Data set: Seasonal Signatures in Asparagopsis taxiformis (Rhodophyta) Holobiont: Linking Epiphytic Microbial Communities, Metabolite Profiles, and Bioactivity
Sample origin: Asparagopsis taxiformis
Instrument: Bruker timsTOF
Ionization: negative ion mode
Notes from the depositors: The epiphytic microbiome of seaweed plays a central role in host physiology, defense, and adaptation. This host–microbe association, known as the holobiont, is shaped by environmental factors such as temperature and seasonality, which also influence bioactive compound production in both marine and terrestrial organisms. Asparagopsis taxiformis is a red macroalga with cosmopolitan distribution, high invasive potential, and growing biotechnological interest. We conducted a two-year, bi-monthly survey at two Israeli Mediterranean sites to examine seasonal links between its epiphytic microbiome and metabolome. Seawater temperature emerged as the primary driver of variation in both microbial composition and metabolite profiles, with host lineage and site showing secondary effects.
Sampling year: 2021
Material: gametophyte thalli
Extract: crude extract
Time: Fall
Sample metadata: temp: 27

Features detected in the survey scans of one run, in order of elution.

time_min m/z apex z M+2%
0.59 230.8111 5.4e4 - -
0.59 228.8132 5.3e4 - -
0.59 236.9080 1.3e4 - -
0.59 238.9061 1.1e4 - -
0.59 299.0058 7.8e3 - -
0.59 200.8377 7.7e3 - -
0.59 192.9584 6.4e3 - -
0.59 321.0680 5.2e3 - -
0.59 322.9295 5.0e3 - -
0.62 201.0254 4.6e5 1 14
0.62 217.0030 1.4e5 1 -
0.62 343.0369 5.3e4 1 35
0.62 187.0097 3.5e4 1 16
0.62 159.0148 2.9e4 1 17
0.62 359.0146 2.6e4 1 18
0.62 157.0356 2.4e4 - -
0.62 301.0265 1.7e4 1 37
0.62 143.0200 1.5e4 1 15
0.62 202.9874 1.3e4 - -
0.62 329.0213 1.1e4 1 -
0.62 317.0038 8.1e3 - -
0.62 344.9994 5.3e3 - -
0.62 158.0368 5.0e3 - -
0.66 174.9923 2.5e4 - -
0.66 344.6740 4.9e3 - -
0.66 173.0129 4.8e3 - -
0.69 346.9267 8.0e3 - -
0.71 126.9049 7.1e5 - -
0.74 168.9463 5.5e5 1 66
0.74 276.7992 8.2e4 - -
0.74 380.7138 7.1e4 - -
0.74 390.6623 7.6e3 - -
0.74 111.9302 7.5e3 - -
0.74 392.6604 7.2e3 - -
0.74 140.9515 5.9e3 - -
0.76 109.9330 1.0e4 - -
0.81 436.6486 5.6e3 - -
0.84 438.6492 3.0e4 - -
0.84 214.8935 1.5e4 - -
0.84 212.8956 1.1e4 - -
0.84 309.8232 8.9e3 - -
0.86 440.6445 1.2e4 - -
0.91 188.9054 1.1e4 - -
1.01 226.8303 2.3e4 - -
1.36 162.9118 1.4e4 - -
1.48 158.9177 4.3e4 - -
1.48 160.9147 4.1e4 1 -
1.76 160.8430 7.4e3 - -
1.79 146.9491 1.9e4 - -
1.81 326.7251 7.0e3 - -
1.84 328.7231 8.0e3 - -
1.88 250.7536 1.1e4 - -
1.88 252.7516 9.9e3 - -
1.88 148.9461 6.4e3 - -
3.13 250.8124 6.0e3 - -
3.32 248.8145 8.3e3 - -
3.59 198.8699 5.1e3 - -
3.61 192.8787 3.0e4 1 -
3.61 138.9360 4.8e3 - -
3.63 194.8757 4.2e4 1 48
4.14 236.8282 1.8e4 - -
4.14 242.8203 6.7e3 - -
4.16 114.8956 1.0e4 - -
4.18 238.8257 3.6e4 1 66
4.18 116.8933 1.3e4 - -
4.50 182.8249 7.1e3 - -
4.53 282.7757 3.8e4 - -
4.53 284.7732 3.4e4 1 40
4.53 280.7779 1.5e4 - -
4.69 284.8146 5.0e3 - -
5.01 430.8280 5.6e3 - -
5.05 181.1346 1.5e5 1 -
5.08 162.8410 1.2e4 - -
5.10 160.8431 2.7e4 - -
5.12 328.7232 2.7e4 - -
5.12 330.7209 1.4e4 - -
5.14 326.7253 2.4e4 - -
5.14 324.7275 7.4e3 - -
5.17 158.8451 1.4e4 - -
5.19 209.0853 6.2e3 - -
5.22 348.7364 6.5e3 - -
5.22 346.7386 6.4e3 - -
5.30 404.6943 2.1e4 - -
5.30 402.6968 1.5e4 - -
5.30 406.6921 1.3e4 - -
5.32 406.6334 6.7e3 - -
5.32 238.7536 6.0e3 - -
5.32 240.7521 5.9e3 - -
5.32 408.6316 5.6e3 - -
5.36 239.0778 2.7e4 - -
5.38 448.6442 3.1e5 1 82
5.38 446.6463 1.8e5 1 -
5.38 452.6398 9.1e4 1 15
5.38 444.6484 4.5e4 - -
5.38 368.7179 2.1e4 - -
5.38 366.7201 2.0e4 - -
5.38 370.7155 1.1e4 - -
5.38 364.7224 6.1e3 - -
5.43 418.1996 6.3e4 1 4
5.43 440.1818 4.7e3 - -
5.45 157.1235 6.5e3 - -
5.49 293.1759 1.0e5 1 3
5.49 236.1055 3.5e4 1 -
5.49 221.1547 2.0e4 1 -
5.49 315.1579 5.5e3 - -
5.56 492.5937 3.9e4 - -
5.56 494.5916 3.8e4 - -
5.56 490.5954 1.8e4 - -
5.56 496.5898 1.8e4 - -
5.56 277.1809 1.7e4 1 -
5.56 309.1711 6.1e3 - -
5.79 540.5799 4.4e4 1 65
5.79 538.5820 3.3e4 - -
5.79 544.5762 7.7e3 - -
5.79 536.5838 7.4e3 - -
5.90 374.7111 5.9e3 - -
5.95 206.9500 6.5e3 - -
5.97 228.9320 8.1e3 - -
6.01 334.8964 5.6e3 - -
6.02 486.6416 5.7e3 - -
6.06 528.5936 1.0e4 - -
6.06 324.7683 6.0e3 - -
6.09 530.5915 1.5e4 - -
6.09 532.5887 9.1e3 - -
6.09 322.7704 5.9e3 - -
6.11 574.5410 2.3e5 1 76
6.11 572.5431 1.3e5 1 -
6.11 578.5367 7.1e4 1 13
6.11 368.7180 5.8e4 1 47
6.11 366.7201 4.9e4 - -
6.11 570.5452 3.0e4 - -
6.11 286.7400 1.9e4 - -
6.11 364.7221 1.6e4 - -
6.11 286.7939 1.4e4 - -
6.11 414.7061 1.4e4 - -
6.11 288.7918 1.0e4 - -
6.11 284.7419 9.8e3 - -
6.11 416.7041 9.0e3 - -
6.11 288.7379 8.9e3 - -
6.11 284.7962 6.4e3 - -
6.11 218.9314 6.2e3 - -
6.11 372.7134 6.2e3 - -
6.11 412.7085 5.6e3 - -
6.11 526.5549 5.3e3 - -
6.11 528.5528 5.1e3 - -
6.14 277.1810 2.8e5 1 2
6.17 412.6674 3.3e4 - -
6.19 410.6695 2.2e4 - -
6.19 414.6654 2.0e4 - -
6.19 618.4907 8.7e3 - -
6.19 408.6717 5.4e3 - -
6.19 416.6631 5.1e3 - -
6.22 620.4889 8.7e3 - -
6.22 206.1551 5.0e3 - -
6.24 572.5024 8.3e4 1 76
6.24 570.5046 6.5e4 1 -
6.24 568.5065 2.6e4 1 -
6.24 576.4986 2.5e4 - -
6.26 318.7436 3.3e4 - -
6.26 320.7416 3.1e4 - -
6.26 322.7397 1.0e4 - -
6.26 316.7456 9.9e3 - -
6.26 250.7537 7.7e3 - -
6.26 252.7517 6.2e3 - -
6.28 235.1215 1.9e4 1 -
6.28 221.1548 1.2e4 - -
6.28 292.1919 5.8e3 - -
6.32 188.9394 1.3e4 - -
6.34 223.0284 6.7e3 - -
6.39 351.2177 6.2e3 - -
6.44 122.9676 5.3e3 - -
6.59 432.6935 5.5e3 - -
6.61 138.9401 1.9e4 - -
6.61 124.9244 1.8e4 - -
6.61 126.9223 1.7e4 - -
6.61 140.9380 1.5e4 - -
6.61 446.7094 6.7e3 - -
6.61 386.6881 5.7e3 - -
6.63 702.4076 5.1e3 - -
6.65 527.2528 4.0e4 1 8
6.65 445.1865 2.6e4 1 -
6.65 544.9662 1.5e4 - -
6.65 704.4046 5.7e3 - -
6.65 549.2343 5.3e3 - -
6.68 240.7514 1.4e4 - -
6.70 297.1527 2.7e4 1 -
6.70 238.7535 1.3e4 - -
6.72 265.1477 1.6e4 - -
6.77 269.2126 1.6e4 1 -
6.77 512.6838 5.6e3 - -
6.79 291.1999 7.7e3 - -
6.83 395.2438 4.8e3 - -
6.84 269.1331 6.5e3 - -
6.90 116.9285 2.9e4 - -
6.90 594.9635 5.3e3 - -
6.92 286.8386 5.6e3 - -
6.94 311.1687 9.0e4 1 5
6.94 270.1408 3.4e4 2 -
6.94 351.1609 5.4e3 - -
6.96 238.7536 3.1e4 - -
6.96 240.7517 2.8e4 - -
6.96 236.7556 9.5e3 - -
6.96 242.7495 9.1e3 - -
7.01 481.2567 4.0e4 1 -
7.01 309.1742 8.3e3 - -
7.03 199.1702 2.0e4 - -
7.03 344.8279 1.4e4 - -
7.06 555.2839 3.9e5 1 8
7.06 577.2661 3.1e4 1 8
7.06 599.2475 1.5e4 1 -
7.06 639.2403 5.8e3 1 -
7.06 715.1410 5.3e3 - -
7.10 483.2724 5.0e4 1 6
7.10 470.7244 1.4e4 - -
7.13 277.1485 7.6e4 2 -
7.13 278.1480 8.9e3 2 -
7.13 505.2542 4.7e3 - -
7.15 719.3086 4.7e3 - -
7.19 325.1844 9.4e4 1 5
7.19 365.1740 5.6e3 - -
7.22 605.3539 5.6e3 - -
7.22 362.2372 5.5e3 - -
7.24 293.1785 1.4e4 1 -
7.26 421.2264 5.1e4 1 7
7.30 284.1565 8.2e3 2 -
7.34 653.3215 8.9e3 1 -
7.39 653.3756 4.8e4 1 10
7.39 713.3966 3.5e4 1 11
7.39 675.3576 1.3e4 1 -
7.39 697.3397 5.0e3 - -
7.39 699.3810 5.0e3 - -
7.46 339.2001 7.3e4 1 6
7.51 515.4062 9.4e3 1 -
7.51 213.1860 7.4e3 - -
7.53 699.3634 2.1e4 1 -
7.53 583.3154 6.9e3 1 -
7.55 337.2055 8.4e3 - -
7.59 569.6218 4.8e3 - -
7.62 297.2435 1.1e4 1 -
7.67 381.2315 5.7e3 - -
7.69 473.2822 1.4e4 1 -
7.69 554.3460 1.1e4 1 -
7.69 251.2017 7.4e3 1 -
7.75 768.8704 9.3e3 1 65
7.77 299.2019 1.1e4 1 -
7.88 233.1550 1.2e4 - -
7.88 239.2015 9.5e3 - -
7.92 255.2331 8.3e4 1 -
7.98 227.2015 1.6e6 1 1
7.98 557.4963 7.6e3 1 -
8.01 491.3221 1.0e5 1 5
8.01 551.3432 9.6e4 1 6
8.01 527.2987 2.4e4 1 34
8.01 537.3275 1.6e4 1 -
8.01 513.3043 1.5e4 1 -
8.06 253.2175 1.3e4 1 -
8.10 277.2175 9.1e3 1 -
8.22 449.2216 9.1e3 2 -
8.28 205.1596 1.8e5 1 1
8.31 281.2485 2.3e4 1 -
8.33 253.2171 2.7e5 1 -
8.36 449.3299 3.4e4 1 -
8.36 291.1965 2.3e4 - -
8.38 635.2265 8.0e3 - -
8.40 527.3407 1.2e4 1 -
8.45 303.2330 1.4e4 1 -
8.45 405.2683 6.8e3 - -
8.45 431.6885 6.3e3 - -
8.47 241.2174 2.2e5 1 2
8.47 465.3136 7.1e4 1 6
8.50 475.3460 1.5e4 1 -
8.50 361.2333 9.4e3 2 -
8.50 415.0906 8.1e3 - -
8.50 437.0724 6.2e3 - -
8.50 451.0671 5.3e3 - -
8.54 279.2331 1.1e5 1 -
8.54 353.3063 4.4e4 1 -
8.54 301.2173 8.4e3 1 -
8.54 624.9641 7.1e3 - -
8.54 660.9409 6.5e3 1 86
8.57 463.2884 8.1e3 - -
8.57 649.3806 5.2e3 - -
8.59 477.3043 9.9e3 - -
8.61 309.2279 6.8e3 2 -
8.61 672.9847 5.6e3 1 -
8.65 786.8366 9.4e3 1 83
8.68 764.9212 7.0e3 1 34
8.68 800.8960 6.0e3 1 70
8.70 439.3063 1.4e4 1 -
8.75 477.3614 1.6e4 1 -
8.75 412.3430 1.2e4 - -
8.75 352.3222 1.1e4 - -
8.75 484.3054 5.8e3 - -
8.78 477.3040 7.5e4 1 -
8.78 267.2331 3.0e4 1 -
8.78 351.2903 2.2e4 1 -
8.78 466.3093 2.0e4 - -
8.78 307.1956 6.6e3 1 -
8.83 549.3831 6.6e3 - -
8.86 305.2485 1.2e4 1 -
8.86 534.3020 5.7e3 - -
8.91 479.3196 1.8e5 1 8
8.91 695.4218 2.0e4 1 -
8.91 427.0562 8.1e3 - -
8.91 681.4060 5.7e3 - -
8.94 255.2330 7.9e6 1 2
8.94 585.5276 9.7e4 1 12
8.94 561.4371 1.6e4 1 -
8.94 533.4547 9.8e3 - -
8.94 255.7121 9.8e3 - -
8.94 439.1713 9.4e3 - -
8.94 663.5048 9.2e3 1 18
8.94 255.4965 7.5e3 - -
8.94 323.2203 7.5e3 1 -
8.94 662.9553 6.9e3 1 92
8.94 236.9162 6.8e3 - -
8.94 255.7019 6.8e3 - -
8.94 255.6391 6.6e3 - -
8.94 626.9787 6.6e3 - -
8.94 355.2118 6.1e3 - -
8.94 337.2359 6.0e3 - -
8.94 621.4043 5.3e3 1 -
8.94 255.7313 4.8e3 - -
8.97 729.6250 1.3e4 1 24
8.97 639.0232 5.6e3 - -
9.00 785.4510 3.8e4 1 18
9.00 491.3196 1.1e4 - -
9.03 329.2882 6.4e4 1 -
9.03 549.3828 2.0e4 1 -
9.03 667.4091 1.4e4 1 -
9.03 590.4456 1.4e4 1 -
9.10 493.3356 2.7e4 1 -
9.10 761.4508 6.9e3 - -
9.13 443.2418 4.0e4 1 46
9.16 281.2487 1.3e6 1 2
9.16 655.4212 1.0e5 1 11
9.16 691.3974 2.5e4 1 37
9.16 611.5434 2.4e4 1 16
9.16 505.3928 1.3e4 - -
9.16 588.4303 9.3e3 - -
9.16 778.9359 6.3e3 - -
9.16 947.3229 5.8e3 1 42
9.16 814.9123 5.5e3 - -
9.19 656.9896 9.3e3 1 53
9.19 621.0138 4.9e3 - -
9.22 563.3983 3.9e4 1 10
9.22 604.4614 1.8e4 1 -
9.25 787.4659 3.8e4 1 -
9.25 695.3115 2.3e4 1 -
9.25 604.4253 1.8e4 1 -
9.25 921.3877 1.5e4 1 -
9.25 560.4352 5.4e3 - -
9.28 737.4509 2.4e5 1 13
9.28 269.2486 2.2e5 1 2
9.28 681.2962 8.5e3 - -
9.32 288.7785 8.4e4 - -
9.32 782.8867 5.2e4 1 64
9.32 818.8620 3.6e4 1 89
9.32 290.7755 2.8e4 - -
9.32 910.7977 1.3e4 1 60
9.32 590.4459 1.1e4 - -
9.32 822.8574 1.1e4 1 -
9.32 607.4259 1.1e4 - -
9.32 828.8912 8.6e3 1 74
9.32 529.0778 7.3e3 - -
9.32 599.5434 6.3e3 1 -
9.32 479.0985 6.0e3 - -
9.32 196.8428 6.0e3 - -
9.32 443.1218 5.0e3 - -
9.32 531.0744 4.8e3 - -
9.35 763.4658 1.4e5 1 14
9.35 307.2644 3.9e4 1 -
9.38 467.2863 4.0e4 1 12
9.38 606.4399 1.3e4 - -
9.38 813.4817 9.6e3 1 -
9.38 845.3907 5.7e3 - -
9.38 843.3915 5.3e3 - -
9.41 407.2651 1.2e5 1 11
9.41 574.4503 2.9e4 1 -
9.41 925.3350 5.9e3 - -
9.44 577.4134 5.0e4 1 10
9.44 453.2706 2.7e4 1 13
9.44 789.4810 2.5e4 1 17
9.44 589.4134 2.3e4 1 -
9.47 126.9049 1.2e6 - -
9.47 839.4964 1.8e5 1 17
9.47 172.9103 6.7e4 - -
9.47 618.4408 1.7e4 1 -
9.47 751.4652 1.6e4 - -
9.47 659.0037 1.3e4 1 68
9.47 665.4391 8.2e3 1 -
9.47 623.0283 7.2e3 - -
9.47 186.9260 7.0e3 - -
9.47 997.4188 5.9e3 1 -
9.50 479.3733 1.6e4 - -
9.50 672.2922 9.8e3 - -
9.50 239.0598 5.6e3 - -
9.54 561.4188 2.7e4 1 -
9.57 242.1761 5.2e4 - -
9.57 157.1233 2.8e4 - -
